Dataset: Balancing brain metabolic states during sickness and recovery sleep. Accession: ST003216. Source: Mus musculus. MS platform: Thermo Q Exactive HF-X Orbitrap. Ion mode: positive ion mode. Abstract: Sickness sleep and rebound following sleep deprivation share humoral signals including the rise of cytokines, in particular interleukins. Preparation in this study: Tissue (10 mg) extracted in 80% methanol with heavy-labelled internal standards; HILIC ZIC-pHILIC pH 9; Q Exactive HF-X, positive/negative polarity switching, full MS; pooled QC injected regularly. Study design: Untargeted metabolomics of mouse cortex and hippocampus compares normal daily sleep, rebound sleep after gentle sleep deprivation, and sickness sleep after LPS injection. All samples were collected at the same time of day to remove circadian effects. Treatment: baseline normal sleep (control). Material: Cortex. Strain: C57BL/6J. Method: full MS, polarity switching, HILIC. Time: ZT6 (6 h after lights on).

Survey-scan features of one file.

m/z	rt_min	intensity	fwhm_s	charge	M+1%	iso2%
306.206	1.63	5.6e5	9	-	-	-
464.313	1.65	3.5e6	9	1	32	-
284.307	1.65	2.4e6	16	-	-	-
95.085	1.65	2.3e6	29	-	-	-
214.180	1.65	2.2e6	12	-	-	-
476.306	1.65	1.7e6	8	-	-	-
580.360	1.65	1.6e6	16	-	-	-
636.423	1.65	1.3e6	13	-	-	-
155.107	1.65	1.2e6	28	-	-	-
212.164	1.65	1.0e6	12	-	-	-
121.101	1.65	9.0e5	7	-	-	-
268.272	1.65	8.5e5	8	-	-	-
608.392	1.65	8.3e5	15	-	-	-
216.069	1.65	7.9e5	11	-	-	-
230.175	1.65	7.5e5	12	-	-	-
211.133	1.65	7.3e5	7	-	-	-
231.170	1.65	6.7e5	13	-	-	-
161.132	1.65	6.1e5	9	-	-	-
204.069	1.65	4.7e5	10	-	-	-
274.083	1.65	4.4e5	8	-	-	-
480.308	1.67	3.1e6	13	1	36	-
415.229	1.67	1.8e6	15	-	-	-
200.164	1.67	1.4e6	15	-	-	-
183.102	1.67	1.1e6	19	-	-	-
438.297	1.67	9.0e5	12	-	-	-
149.060	1.67	8.8e5	31	-	-	-
473.264	1.67	8.6e5	18	-	-	-
123.080	1.67	7.4e5	21	-	-	-
253.154	1.67	7.3e5	13	-	-	-
165.091	1.67	6.7e5	12	-	-	-
274.201	1.67	5.8e5	8	-	-	-
432.280	1.69	2.4e6	8	1	20	-
284.311	1.69	1.7e6	21	-	-	-
550.386	1.69	1.5e6	11	1	35	-
186.149	1.69	1.2e6	12	-	-	-
109.065	1.69	7.7e5	26	-	-	-
209.117	1.69	5.5e5	16	-	-	-
568.339	1.71	3.4e6	9	1	32	-
388.254	1.71	2.8e6	8	-	-	-
428.373	1.71	1.1e6	10	-	-	-
207.124	1.71	9.9e5	18	-	-	-
327.008	1.71	7.1e5	61	-	-	-
179.107	1.71	5.6e5	8	-	-	-
191.107	1.71	5.5e5	11	-	-	-
483.327	1.71	5.4e5	12	-	-	-
260.149	1.71	4.9e5	11	-	-	-
359.217	1.72	3.1e6	7	-	-	-
220.110	1.72	2.8e6	7	-	-	-
399.358	1.72	8.5e5	6	-	-	-
371.227	1.72	7.0e5	4	-	-	-
173.137	1.72	6.9e5	7	-	-	-
480.344	1.72	6.5e5	6	-	-	-
141.091	1.72	5.8e5	17	-	-	-
135.101	1.74	3.7e6	40	-	-	-
344.228	1.74	3.6e6	7	1	17	22
360.060	1.74	2.4e6	7	-	-	-
327.201	1.74	1.5e6	6	-	-	-
122.096	1.74	1.2e6	8	-	-	-
448.342	1.74	1.2e6	10	-	-	-
232.191	1.74	1.0e6	15	-	-	-
230.248	1.74	8.3e5	4	-	-	-
510.355	1.74	6.8e5	4	-	-	-
544.339	1.76	3.6e6	9	1	35	-
256.131	1.76	1.8e6	7	-	-	-
206.175	1.76	1.7e6	10	-	-	-
424.342	1.76	1.2e6	8	-	-	-
97.065	1.76	7.7e5	25	-	-	-
285.290	1.76	6.8e5	10	-	-	-
193.134	1.76	5.9e5	10	-	-	-
158.118	1.76	5.3e5	7	-	-	-
265.143	1.76	4.5e5	6	-	-	-
104.107	1.76	4.5e5	7	-	-	-
398.326	1.78	4.9e6	8	1	24	-
300.201	1.78	4.6e6	6	-	-	-
420.259	1.78	4.5e6	7	-	-	-
371.326	1.78	2.8e6	6	-	-	-
283.175	1.78	2.7e6	6	-	-	-
520.340	1.78	2.0e6	8	1	31	-
184.073	1.78	1.7e6	26	-	-	-
268.263	1.78	1.5e6	7	-	-	-
198.149	1.78	1.4e6	6	-	-	-
124.083	1.78	8.4e5	6	-	-	-
111.117	1.78	6.8e5	24	-	-	-
108.081	1.78	6.5e5	7	-	-	-
137.096	1.78	5.6e5	10	-	-	-
161.096	1.78	4.6e5	11	-	-	-
172.133	1.80	4.6e6	26	-	-	-
256.175	1.80	4.3e6	3	-	-	-
370.295	1.80	3.1e6	4	-	-	-
185.128	1.80	2.3e6	6	-	-	-
494.324	1.80	2.2e6	6	-	-	-
382.295	1.80	1.3e6	4	-	-	-
280.263	1.80	8.2e5	7	-	-	-
352.151	1.80	7.8e5	4	-	-	-
313.175	1.80	6.5e5	7	-	-	-
151.075	1.80	6.2e5	18	-	-	-
482.360	1.80	5.8e5	4	-	-	-
137.060	1.80	4.3e5	8	-	-	-
249.257	1.80	3.6e5	12	-	-	-
170.118	1.82	4.9e6	3	-	-	-
156.138	1.82	3.7e6	15	-	-	-
188.128	1.82	3.4e6	4	-	-	-
344.279	1.82	3.4e6	4	-	-	-
151.097	1.82	2.7e6	7	-	-	-
166.097	1.82	2.2e6	6	-	-	-
98.071	1.82	2.0e6	10	-	-	-
172.097	1.82	1.9e6	6	-	-	-
142.123	1.82	1.4e6	6	-	-	-
98.096	1.82	1.4e6	6	-	-	-
116.107	1.82	1.4e6	6	-	-	-
176.128	1.82	1.1e6	4	-	-	-
143.070	1.82	1.1e6	3	-	-	-
284.336	1.82	1.1e6	9	-	-	-
165.113	1.82	1.1e6	8	-	-	-
186.112	1.82	1.0e6	7	-	-	-
144.102	1.82	9.8e5	3	-	-	-
193.158	1.82	9.3e5	26	-	-	-
227.128	1.82	9.1e5	6	-	-	-
167.107	1.82	9.0e5	11	-	-	-
143.107	1.82	8.9e5	67	-	-	-
169.086	1.82	7.0e5	16	-	-	-
204.123	1.82	6.8e5	9	-	-	-
155.070	1.82	6.3e5	3	-	-	-
139.075	1.82	6.1e5	9	-	-	-
185.117	1.82	6.0e5	4	-	-	-
171.101	1.82	5.9e5	9	-	-	-
87.044	1.82	5.7e5	7	-	-	-
167.070	1.82	4.7e5	8	-	-	-
157.122	1.82	4.2e5	24	-	-	-
213.123	1.82	3.6e5	6	-	-	-
519.277	1.82	3.4e5	10	-	-	-
248.222	1.84	2.1e6	6	-	-	-
204.053	1.84	1.9e6	4	-	-	-
158.081	1.84	1.3e6	4	-	-	-
226.107	1.84	8.2e5	9	-	-	-
106.086	1.84	6.2e5	9	-	-	-
212.101	1.85	1.2e6	15	-	-	-
239.106	1.85	1.2e6	5	-	-	-
212.069	1.85	1.0e6	10	-	-	-
147.080	1.85	7.4e5	13	-	-	-
212.103	1.85	6.6e5	17	-	-	-
387.358	1.85	6.1e5	12	-	-	-
176.971	1.87	2.9e6	10	-	-	-
194.117	1.87	2.5e6	10	-	-	-
212.089	1.87	1.4e6	17	-	-	-
369.351	1.87	1.3e6	9	1	29	-
130.050	1.87	1.0e6	28	-	-	-
90.091	1.87	4.8e5	11	-	-	-
244.118	1.87	4.6e5	10	-	-	-
125.107	1.87	4.3e5	10	-	-	-
183.030	1.87	4.0e5	9	-	-	-
166.107	1.87	2.8e5	19	-	-	-
224.128	1.89	3.7e6	15	-	-	-
130.086	1.89	1.7e6	13	-	-	-
182.029	1.89	1.3e6	20	-	-	-
213.095	1.89	9.2e5	13	-	-	-
198.953	1.89	5.4e5	8	-	-	-
136.062	1.89	3.6e5	34	-	-	-
205.086	1.89	3.0e5	7	-	-	-
410.041	1.89	2.8e5	6	-	-	-
284.321	1.89	2.7e5	11	-	-	-
210.134	1.91	5.3e6	13	1	7	-
234.077	1.91	3.2e6	21	-	-	-
101.071	1.91	1.5e6	15	-	-	-
423.182	1.91	1.3e6	15	1	19	-
125.036	1.91	1.1e6	10	-	-	-
284.258	1.91	1.0e6	15	-	-	-
148.097	1.91	5.3e5	11	-	-	-
213.092	1.91	4.5e5	12	-	-	-
537.165	1.91	4.5e5	18	-	-	-
120.065	1.91	3.6e5	13	-	-	-
268.271	1.91	3.1e5	11	-	-	-
104.062	1.91	3.1e5	7	-	-	-
538.163	1.91	2.6e5	11	-	-	-
86.060	1.93	1.7e6	26	-	-	-
315.158	1.93	1.0e6	11	-	-	-
344.327	1.93	3.9e5	26	-	-	-
251.046	1.93	3.9e5	48	-	-	-
249.185	1.93	3.3e5	53	-	-	-
222.112	1.93	2.9e5	11	-	-	-
212.100	1.95	1.2e6	10	-	-	-
250.051	1.95	1.1e6	22	-	-	-
463.146	1.95	3.7e5	28	-	-	-
212.104	1.95	3.3e5	12	-	-	-
122.081	1.97	2.0e6	20	-	-	-
184.170	1.97	1.5e6	25	-	-	-
212.119	1.97	1.2e6	12	-	-	-
462.378	1.97	3.8e5	12	-	-	-
235.080	1.97	2.7e5	15	-	-	-
445.164	1.99	3.9e5	13	-	-	-
218.110	1.99	3.3e5	62	-	-	-
212.090	2.00	9.3e5	10	-	-	-
284.287	2.02	1.1e6	6	-	-	-
79.021	2.02	4.2e5	67	-	-	-
776.558	2.06	2.5e5	25	-	-	-
219.174	2.08	4.4e5	72	-	-	-
353.266	2.10	3.1e5	22	-	-	-
220.182	2.10	2.5e5	30	-	-	-
284.287	2.15	1.3e6	9	-	-	-
382.300	2.15	6.3e5	24	-	-	-
